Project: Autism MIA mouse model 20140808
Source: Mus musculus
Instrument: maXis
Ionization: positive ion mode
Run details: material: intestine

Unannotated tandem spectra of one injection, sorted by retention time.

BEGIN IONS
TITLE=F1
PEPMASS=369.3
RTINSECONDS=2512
56.4 17
109.1 16
130.6 17
150.1 22
179.1 21
203.0 12
271.1 13
303.1 17
324.3 16
329.2 17
340.1 10
366.6 14
367.2 33
367.3 23
367.3 7
369.3 100
369.4 18
369.4 19
END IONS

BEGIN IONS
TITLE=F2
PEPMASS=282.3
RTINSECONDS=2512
50.3 25
111.1 33
114.1 35
125.1 27
128.1 39
134.1 26
170.2 31
195.1 31
207.1 27
214.2 27
216.1 25
247.3 34
248.2 25
252.6 32
266.3 32
280.2 30
282.2 43
282.3 100
END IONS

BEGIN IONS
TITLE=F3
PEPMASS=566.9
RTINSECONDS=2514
159.0 86
213.8 28
227.0 100
230.0 31
263.2 30
264.3 30
362.9 62
363.9 37
409.1 31
430.9 48
431.9 35
466.4 28
499.9 30
532.3 36
563.4 29
564.3 35
565.3 30
565.3 29
END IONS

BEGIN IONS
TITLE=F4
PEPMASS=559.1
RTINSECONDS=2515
60.0 10
323.2 10
404.3 11
420.3 10
445.2 12
455.9 14
493.4 10
496.0 11
503.5 11
526.8 12
534.1 12
537.5 15
557.3 13
557.4 14
559.1 100
559.4 53
559.5 22
559.5 11
END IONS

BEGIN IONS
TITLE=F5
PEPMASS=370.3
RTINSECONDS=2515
85.8 38
95.1 48
109.1 39
110.7 43
282.0 27
287.0 34
296.2 37
324.3 27
324.3 45
336.9 62
338.6 34
350.4 40
355.1 31
356.1 39
368.4 30
370.3 100
370.3 34
370.4 35
END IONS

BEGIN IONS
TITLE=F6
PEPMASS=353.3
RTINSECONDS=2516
108.1 29
129.1 20
143.1 13
153.8 10
172.1 22
189.0 21
190.2 22
267.1 19
283.7 22
297.1 14
331.3 18
334.3 23
349.9 12
351.2 14
351.3 31
351.6 20
353.1 19
353.3 100
END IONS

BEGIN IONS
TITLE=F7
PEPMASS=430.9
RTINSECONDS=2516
90.9 16
141.1 15
159.0 41
163.3 11
177.1 13
226.9 100
227.9 12
311.3 14
312.3 11
360.6 13
362.9 12
365.2 15
428.3 13
429.2 11
429.3 13
429.3 23
431.2 22
431.3 15
END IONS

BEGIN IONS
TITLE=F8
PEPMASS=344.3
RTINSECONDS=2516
46.9 22
99.0 16
101.7 17
107.1 16
116.1 18
120.0 13
240.3 23
249.1 19
255.2 19
256.2 17
276.1 15
327.3 23
328.2 14
342.3 22
344.2 19
344.3 100
344.3 18
344.4 23
END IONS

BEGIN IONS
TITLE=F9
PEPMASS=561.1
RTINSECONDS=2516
210.2 6
223.2 6
227.0 7
275.7 6
310.9 6
403.4 6
422.9 6
483.2 8
526.3 6
535.9 7
558.4 6
559.1 100
559.3 6
559.4 34
559.5 6
561.1 53
561.3 7
561.4 18
END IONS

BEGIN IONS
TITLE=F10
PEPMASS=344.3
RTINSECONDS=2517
87.2 18
99.0 27
173.0 24
181.0 21
186.3 17
238.1 23
240.3 33
255.2 27
264.3 16
267.2 21
298.3 18
299.2 23
327.2 21
339.0 18
341.4 19
342.3 23
342.5 18
344.3 100
END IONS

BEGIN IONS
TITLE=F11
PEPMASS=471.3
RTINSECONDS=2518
133.0 17
134.0 16
135.0 11
159.0 12
179.9 12
245.1 16
266.0 14
331.2 10
366.7 11
374.2 11
403.0 11
405.3 13
438.3 14
464.9 15
468.4 11
468.8 15
469.3 12
471.3 100
END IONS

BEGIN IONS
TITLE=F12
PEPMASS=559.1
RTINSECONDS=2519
135.0 8
225.0 5
232.1 5
240.9 5
264.9 5
312.8 5
379.1 6
404.6 5
412.9 7
430.9 6
435.9 6
501.2 5
525.3 5
555.7 5
557.4 7
559.1 100
559.3 5
559.4 38
END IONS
